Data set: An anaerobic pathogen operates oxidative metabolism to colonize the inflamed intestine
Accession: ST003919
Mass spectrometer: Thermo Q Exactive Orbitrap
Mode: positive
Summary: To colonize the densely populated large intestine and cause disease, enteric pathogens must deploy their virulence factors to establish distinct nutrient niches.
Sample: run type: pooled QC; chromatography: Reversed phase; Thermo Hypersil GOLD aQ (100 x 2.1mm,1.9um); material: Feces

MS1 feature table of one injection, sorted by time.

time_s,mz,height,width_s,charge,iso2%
119,228.1708,7.2e5,6,-,-
119,108.5448,6.9e5,4,-,-
119,325.6715,5.5e5,6,2,-
119,274.1761,4.5e5,4,-,-
119,375.1874,4.0e5,7,-,-
119,176.1051,3.2e5,12,-,-
120,269.1132,1.8e6,6,-,-
120,182.0814,1.0e6,6,-,-
120,126.0220,9.1e5,6,-,-
120,141.9587,8.0e5,154,-,-
120,218.1388,7.9e5,4,-,-
120,224.1111,6.1e5,4,-,-
120,418.1814,5.7e5,18,-,-
120,334.1608,5.4e5,9,1,-
120,230.6419,4.1e5,6,-,-
120,379.1280,4.0e5,7,-,-
121,226.1188,1.9e6,6,2,-
121,221.0922,1.6e6,6,-,-
121,320.1452,1.3e6,7,1,-
121,160.0758,1.1e6,4,-,-
121,737.3200,7.7e5,4,-,-
121,451.2300,7.3e5,4,-,-
121,369.1640,4.7e5,6,-,-
121,203.0816,3.9e5,6,-,-
123,213.0870,1.6e6,5,-,-
123,206.1024,1.2e6,6,-,-
123,299.1350,1.1e6,6,-,-
123,296.1242,8.7e5,7,-,-
123,279.1010,5.8e5,5,-,-
123,280.1293,5.6e5,6,-,-
123,391.1823,5.6e5,10,-,-
123,262.1400,4.5e5,6,-,-
123,304.1503,4.0e5,7,-,-
123,425.2029,3.9e5,6,-,-
123,182.1290,3.7e5,6,-,-
123,377.1918,3.6e5,6,-,-
123,82.5376,3.3e5,240,-,-
124,301.1507,8.7e5,6,-,-
124,214.1187,8.0e5,7,-,-
124,276.1555,7.7e5,7,-,-
